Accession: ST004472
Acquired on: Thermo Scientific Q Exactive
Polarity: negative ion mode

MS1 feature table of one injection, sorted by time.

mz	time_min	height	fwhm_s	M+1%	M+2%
323.124	2.11	1.9e5	7	38	-
537.324	2.11	1.2e5	7	33	-
653.300	2.11	1.4e5	7	43	-
299.629	2.12	2.0e5	6	30	-
201.022	2.12	1.3e5	14	-	-
307.158	2.12	1.2e5	6	-	-
865.501	2.13	4.7e5	6	53	20
324.132	2.13	2.7e5	8	37	-
321.174	2.13	2.7e5	6	17	-
243.992	2.13	2.4e5	12	10	-
497.293	2.13	1.7e5	8	35	-
103.921	2.13	1.1e5	14	-	-
285.614	2.13	8.4e5	6	32	-
172.991	2.13	7.5e5	14	8	-
105.920	2.13	2.3e5	14	-	-
247.082	2.13	1.3e5	5	-	-
294.627	2.13	1.3e5	5	-	-
839.486	2.13	1.2e5	5	49	-
263.583	2.13	1.1e5	5	-	-
339.044	2.14	2.3e5	11	20	-
281.114	2.14	2.0e5	6	-	-
287.619	2.15	1.2e5	6	-	-
305.124	2.16	1.6e5	6	-	-
280.612	2.16	5.6e5	6	-	-
297.127	2.16	4.8e5	17	-	-
373.180	2.16	4.2e5	5	27	-
268.997	2.16	2.3e5	8	-	-
257.176	2.16	1.8e5	5	18	-
223.134	2.16	1.8e5	7	13	-
269.212	2.16	1.6e5	5	19	-
290.083	2.16	1.6e5	6	36	-
560.235	2.16	1.2e5	7	37	-
327.163	2.16	1.1e5	6	-	-
432.221	2.17	7.6e5	5	26	-
314.975	2.17	7.6e5	15	-	-
239.013	2.17	2.3e5	7	-	-
495.278	2.17	1.2e5	8	38	-
303.610	2.17	1.2e5	6	-	-
217.017	2.18	2.2e5	7	-	-
297.628	2.18	1.6e5	11	-	-
434.237	2.18	1.3e5	6	-	-
277.598	2.18	1.1e5	5	-	-
303.109	2.20	3.8e5	6	-	-
551.267	2.20	1.7e5	6	-	-
281.619	2.20	1.7e5	4	-	-
298.072	2.20	1.1e5	9	-	-
497.167	2.21	9.2e5	5	28	8
255.088	2.21	4.4e5	5	27	-
249.078	2.21	3.9e5	5	28	-
307.627	2.21	2.9e5	7	33	-
451.273	2.21	1.3e5	5	26	-
304.117	2.21	1.3e5	9	34	-
209.118	2.21	1.3e5	6	-	-
387.160	2.21	1.1e5	5	31	-
241.072	2.22	7.9e5	5	27	-
239.129	2.22	2.1e5	6	17	-
483.151	2.22	1.5e5	5	26	-
354.174	2.22	1.1e5	5	24	-
234.064	2.24	1.6e5	5	-	-
247.072	2.24	1.1e5	7	-	-
450.301	2.27	1.6e5	5	-	-
406.242	2.27	1.2e5	5	30	-
313.238	2.27	1.1e5	6	-	-
221.083	2.27	1.7e5	5	26	-
246.007	2.29	3.1e5	5	-	-
516.307	2.29	3.0e5	7	-	-
430.332	2.29	2.6e5	5	32	-
271.228	2.29	1.8e5	5	-	-
343.169	2.29	1.6e5	6	-	-
473.164	2.29	1.2e5	6	-	-
181.087	2.29	1.2e5	10	-	-
428.317	2.30	1.7e5	5	-	-
269.118	2.30	1.7e5	6	23	-
291.160	2.30	1.6e5	5	-	-
440.316	2.30	1.5e5	5	31	-
124.991	2.30	1.3e5	5	-	-
296.606	2.30	4.2e5	10	43	-
308.635	2.30	3.3e5	7	39	-
301.627	2.30	2.7e5	8	-	-
769.501	2.31	2.7e5	6	50	21
416.317	2.31	2.4e5	4	36	-
171.012	2.31	2.3e5	6	-	-
358.241	2.31	1.3e5	3	-	-
126.905	2.31	6.7e5	10	-	-
396.348	2.31	4.5e5	5	-	-
402.300	2.31	3.9e5	5	29	-
426.301	2.31	3.5e5	5	35	-
300.619	2.32	3.1e5	13	26	-
430.184	2.32	2.7e5	5	33	-
277.145	2.32	2.0e5	5	-	-
255.212	2.32	1.6e5	4	-	-
392.316	2.33	3.4e5	5	30	-
339.216	2.33	2.3e5	4	-	-
150.056	2.33	1.4e5	3	-	-
195.139	2.33	1.2e5	6	-	-
397.351	2.33	1.1e5	5	-	-
365.341	2.34	6.2e5	5	24	-
360.200	2.34	3.5e5	5	-	-
423.220	2.34	3.5e5	5	32	-
363.327	2.34	2.4e5	3	-	-
312.132	2.34	1.9e5	5	30	-
169.087	2.34	1.9e5	7	-	-
382.332	2.34	1.8e5	4	-	-
359.295	2.34	1.5e5	3	-	-
465.267	2.34	1.4e5	4	-	-
250.027	2.34	1.3e5	6	-	-
508.330	2.34	1.2e5	4	-	-
592.224	2.34	8.1e5	9	31	-
269.139	2.34	5.2e5	5	-	-
337.310	2.34	4.2e5	5	-	-
111.979	2.34	2.6e5	2	-	-
363.209	2.34	2.5e5	5	-	-
513.288	2.34	2.2e5	11	-	-
394.332	2.34	2.1e5	4	-	-
339.327	2.34	1.4e5	2	-	-
333.279	2.35	5.2e5	5	-	-
325.217	2.35	3.4e5	7	30	-
348.141	2.35	1.9e5	5	47	-
168.066	2.35	1.5e5	5	-	-
350.676	2.35	1.3e5	2	-	-
222.113	2.35	1.3e5	5	-	-
285.186	2.35	1.1e5	4	-	-
357.279	2.35	6.7e5	5	32	-
368.316	2.35	3.9e5	5	26	-
79.957	2.35	3.0e5	3	-	-
333.270	2.35	2.9e5	5	-	-
312.298	2.35	1.4e5	3	-	-
529.283	2.35	1.4e5	9	-	-
350.175	2.35	1.3e5	3	-	-
78.724	2.35	1.2e5	3	-	-
504.299	2.35	1.1e5	3	-	-
360.006	2.36	2.5e5	3	-	-
96.960	2.36	2.4e5	8	-	-
295.103	2.36	2.2e5	6	-	-
354.301	2.36	1.5e5	3	-	-
287.202	2.36	1.5e5	3	-	-
338.314	2.36	1.1e5	2	-	-
361.203	2.36	1.1e5	5	-	-
259.243	2.36	1.1e5	3	-	-
657.487	2.36	5.8e5	3	46	-
263.130	2.36	2.9e5	6	-	-
283.191	2.36	2.3e5	5	-	-
289.110	2.36	2.1e5	5	-	-
285.613	2.36	1.7e5	2	-	-
285.596	2.36	1.4e5	4	-	-
334.282	2.36	1.2e5	4	-	-
659.503	2.37	3.1e5	3	45	-
468.119	2.37	2.7e5	3	45	-
474.285	2.37	2.6e5	6	-	-
316.633	2.37	2.3e5	3	-	-
314.215	2.37	2.2e5	4	-	-
348.159	2.37	1.9e5	2	-	-
271.145	2.37	1.9e5	2	-	-
257.227	2.37	1.8e5	2	-	-
270.008	2.37	1.7e5	9	-	-
371.165	2.37	1.7e5	3	-	-
441.267	2.37	1.7e5	4	-	-
338.162	2.37	1.6e5	3	-	-
319.263	2.37	1.5e5	2	-	-
357.185	2.37	1.5e5	6	-	-
509.257	2.37	1.4e5	4	-	-
480.298	2.37	1.2e5	4	-	-
215.014	2.37	1.2e5	75	-	-
311.294	2.37	6.7e5	5	-	-
294.601	2.37	6.6e5	10	-	-
327.048	2.37	6.6e5	6	-	-
111.014	2.37	5.1e5	7	-	-
399.220	2.37	4.5e5	5	29	-
635.503	2.37	3.7e5	3	49	-
629.456	2.37	3.7e5	3	64	-
457.153	2.37	3.6e5	5	-	-
345.243	2.37	3.1e5	6	-	-
304.070	2.37	3.1e5	3	-	-
273.185	2.37	2.9e5	6	-	-
355.166	2.37	2.8e5	5	-	-
199.097	2.37	2.4e5	3	-	-
335.295	2.37	2.3e5	4	-	-
222.958	2.37	2.2e5	5	-	-
481.281	2.37	2.2e5	4	-	-
225.113	2.37	2.1e5	8	-	-
350.215	2.37	1.8e5	3	-	-
324.200	2.37	1.5e5	3	-	-
191.180	2.37	1.2e5	4	-	-
605.456	2.38	7.6e5	3	46	-
111.979	2.38	4.4e5	2	-	-
317.248	2.38	3.1e5	7	-	-
289.217	2.38	2.5e5	5	-	-
460.158	2.38	1.7e5	3	-	-
576.229	2.38	1.5e5	3	-	-
73.249	2.38	1.2e5	2	-	-
84.951	2.38	1.2e5	7	-	-
193.123	2.38	1.1e5	2	-	-
343.284	2.38	8.2e5	6	29	-
110.938	2.38	5.5e5	6	-	-
288.609	2.38	4.7e5	4	-	-
613.519	2.38	4.3e5	4	48	-
80.965	2.38	1.9e5	6	-	-
107.050	2.38	1.6e5	2	-	-
273.098	2.38	1.6e5	6	-	-
349.180	2.38	1.1e5	2	-	-
609.488	2.39	9.3e5	4	46	-
480.278	2.39	5.6e5	5	-	-
111.975	2.39	3.4e5	11	-	-
233.012	2.39	3.0e5	5	-	-
300.199	2.39	2.9e5	4	-	-
236.173	2.39	1.2e5	2	-	-
182.045	2.39	3.8e5	10	-	-
304.409	2.39	2.7e5	4	-	-
567.535	2.40	9.0e5	4	36	-
584.475	2.40	7.6e5	4	-	-
254.622	2.40	6.1e5	4	-	-
379.252	2.40	5.3e5	5	-	-
79.957	2.40	4.5e5	3	-	-
589.518	2.40	3.1e5	3	-	-
82.954	2.40	3.0e5	9	-	-
282.100	2.40	2.4e5	5	-	-
284.940	2.40	1.6e5	8	-	-
235.170	2.40	6.8e5	4	-	-
111.012	2.40	5.2e5	7	-	-
341.269	2.40	5.0e5	6	-	-
293.248	2.40	3.4e5	7	-	-
404.150	2.40	2.1e5	4	-	-
375.220	2.41	5.9e5	6	-	-
111.979	2.41	4.9e5	2	-	-
275.045	2.41	4.5e5	4	-	-
393.240	2.41	2.2e5	4	-	-
532.302	2.41	1.7e5	4	-	-
234.158	2.41	1.7e5	2	-	-
271.145	2.41	1.6e5	2	-	-
326.121	2.41	8.3e5	5	-	-
255.132	2.41	6.9e5	4	27	-
327.959	2.41	5.3e5	5	-	-
110.938	2.41	5.1e5	9	-	-
377.236	2.41	5.0e5	5	-	-
294.619	2.41	4.4e5	6	-	-
286.184	2.41	4.2e5	5	-	-
581.456	2.41	4.1e5	4	-	-
511.272	2.41	3.2e5	7	-	-
557.456	2.41	2.8e5	4	-	-
143.071	2.41	2.0e5	3	-	-
525.487	2.41	1.6e5	3	-	-
447.251	2.42	7.5e5	5	27	-
444.163	2.42	5.1e5	7	-	-
381.058	2.42	3.3e5	5	-	-
263.013	2.42	2.8e5	11	-	-
321.171	2.42	2.6e5	5	-	-
255.124	2.42	2.6e5	6	-	-
352.224	2.42	2.3e5	4	-	-
283.412	2.42	8.1e5	4	-	-
249.185	2.42	4.0e5	4	-	-
289.617	2.42	3.8e5	5	-	-
500.137	2.42	2.9e5	5	26	-
271.228	2.42	2.7e5	6	-	-
533.456	2.42	2.2e5	4	-	-
342.176	2.42	2.0e5	2	-	-
370.153	2.42	1.9e5	3	-	-
247.170	2.42	1.9e5	6	-	-
390.161	2.42	1.9e5	6	-	-
559.116	2.43	5.2e5	5	-	-
233.155	2.43	5.0e5	6	-	-
339.252	2.43	4.2e5	5	-	-
280.084	2.43	3.6e5	6	-	-
280.383	2.43	3.1e5	6	-	-
366.210	2.43	2.8e5	4	-	-
513.479	2.43	2.3e5	4	-	-
309.170	2.43	2.3e5	5	-	-
393.267	2.43	1.8e5	4	-	-
582.459	2.43	1.7e5	3	-	-
399.089	2.43	1.6e5	4	-	-
163.040	2.43	6.3e5	6	-	-
283.155	2.43	4.0e5	6	-	-
249.150	2.43	2.8e5	3	-	-
100.004	2.43	2.5e5	92	-	-
255.630	2.43	2.4e5	3	-	-
327.125	2.43	1.6e5	4	-	-
201.149	2.43	1.4e5	4	-	-
375.256	2.43	1.2e5	4	-	-
325.238	2.43	1.1e5	6	-	-
251.201	2.44	4.8e5	5	-	-
272.168	2.44	4.4e5	5	24	-
79.957	2.44	3.9e5	2	-	-
239.108	2.44	3.3e5	4	-	-
171.102	2.44	2.1e5	5	-	-
457.331	2.44	2.1e5	2	-	-
327.045	2.44	1.9e5	5	-	-
154.014	2.44	1.7e5	12	-	-
681.258	2.44	1.5e5	3	-	-
281.394	2.44	4.4e5	2	-	-
340.136	2.44	2.9e5	6	-	-
335.151	2.44	2.7e5	7	-	-
509.456	2.44	2.6e5	3	-	-
578.245	2.44	2.4e5	4	-	-
485.326	2.44	2.0e5	5	-	-
473.257	2.44	1.8e5	2	-	-
270.077	2.44	1.8e5	5	-	-
487.341	2.44	1.8e5	2	-	-
284.114	2.44	1.7e5	2	-	-
263.200	2.44	1.4e5	3	-	-
445.166	2.44	1.4e5	9	-	-
265.217	2.45	2.6e5	6	-	-
263.130	2.45	1.9e5	5	-	-
149.024	2.45	1.5e5	5	-	-
380.255	2.45	1.4e5	2	-	-
558.460	2.45	1.2e5	4	-	-
166.062	2.45	1.1e5	8	-	-
279.378	2.45	9.0e5	3	-	-
275.201	2.45	5.8e5	5	-	-
256.371	2.45	3.1e5	2	-	-
239.201	2.45	2.5e5	5	-	-
271.255	2.45	1.3e5	2	-	-
442.295	2.45	1.1e5	3	-	-
225.186	2.46	3.3e5	6	-	-
220.146	2.46	2.0e5	2	-	-
483.441	2.46	1.9e5	3	-	-
280.622	2.46	1.6e5	4	-	-
311.258	2.46	1.5e5	2	-	-
486.329	2.46	1.2e5	3	-	-
156.963	2.46	1.2e5	4	-	-
357.149	2.47	8.9e5	5	27	-
313.238	2.47	1.7e5	5	-	-
367.165	2.47	1.7e5	4	-	-
399.184	2.47	1.4e5	4	-	-
239.165	2.47	1.2e5	4	-	-
283.191	2.47	1.1e5	4	-	-
195.139	2.47	8.0e5	4	12	-
236.105	2.47	4.4e5	4	24	-
256.364	2.47	4.0e5	6	-	-
356.172	2.47	3.9e5	6	-	-
291.124	2.47	3.1e5	5	-	-
451.150	2.47	2.7e5	6	-	-
299.075	2.47	2.5e5	4	-	-
295.133	2.47	2.1e5	2	-	-
349.166	2.47	1.7e5	4	-	-
552.299	2.47	1.5e5	2	-	-
327.419	2.47	1.4e5	2	-	-
311.126	2.47	1.3e5	2	-	-
180.030	2.47	1.2e5	6	-	-
308.137	2.47	1.1e5	4	-	-
251.012	2.48	2.2e5	5	-	-
298.942	2.48	1.7e5	2	-	-
367.042	2.48	1.4e5	3	-	-
305.023	2.48	1.3e5	4	-	-
468.136	2.48	1.2e5	3	-	-
243.196	2.48	1.1e5	4	-	-
237.185	2.48	1.1e5	4	-	-
166.050	2.48	1.1e5	29	-	-
221.154	2.48	5.2e5	5	19	-
405.158	2.48	2.4e5	4	-	-
352.158	2.48	1.8e5	4	-	-
258.991	2.48	1.8e5	7	-	-
545.314	2.49	2.9e5	6	-	-
207.139	2.49	1.9e5	4	-	-
341.671	2.49	5.1e5	7	-	-
193.123	2.49	3.9e5	5	-	-
283.421	2.49	1.6e5	2	-	-
149.133	2.49	1.1e5	4	-	-
187.133	2.50	1.2e5	5	-	-
83.025	2.50	4.2e5	5	-	-
283.987	2.50	1.3e5	4	-	-
221.082	2.51	7.1e5	5	16	-
401.199	2.51	5.5e5	5	24	-
359.222	2.51	1.5e5	7	-	-
273.090	2.51	1.3e5	5	-	-
531.298	2.51	7.1e5	7	36	-
255.105	2.51	5.9e5	2	-	-
417.195	2.51	2.9e5	6	24	-
334.161	2.51	2.8e5	5	44	-
317.212	2.51	2.6e5	10	-	-
279.087	2.51	2.5e5	2	-	-
283.115	2.51	1.6e5	2	-	-
303.067	2.51	1.2e5	2	-	-
694.273	2.51	1.2e5	6	-	-
315.196	2.52	6.1e5	5	21	-
327.154	2.52	4.4e5	6	-	-
387.238	2.52	3.4e5	5	21	-
197.154	2.52	2.6e5	6	-	-
314.582	2.52	2.4e5	5	-	-
293.212	2.52	2.1e5	7	-	-
276.029	2.52	1.3e5	4	-	-
338.179	2.52	1.2e5	6	-	-
347.258	2.52	1.1e5	6	-	-
209.097	2.52	1.8e5	5	-	-
281.101	2.52	1.2e5	2	-	-
241.110	2.52	1.2e5	8	-	-
240.106	2.54	7.0e5	5	-	-
327.655	2.54	1.7e5	5	-	-
255.098	2.54	1.6e5	3	-	-
279.079	2.54	1.1e5	2	-	-
319.227	2.54	3.9e5	12	-	-
301.119	2.54	1.2e5	5	-	-
313.181	2.54	1.2e5	6	-	-
340.161	2.54	1.1e5	5	44	-
329.170	2.55	7.0e5	8	35	-
230.122	2.55	5.3e5	6	-	-
297.614	2.55	2.4e5	7	-	-
363.165	2.55	2.0e5	6	-	-
186.158	2.55	1.4e5	5	-	-
594.240	2.57	2.7e5	5	32	-
799.008	2.57	2.7e5	8	28	-
415.321	2.57	2.4e5	5	33	-
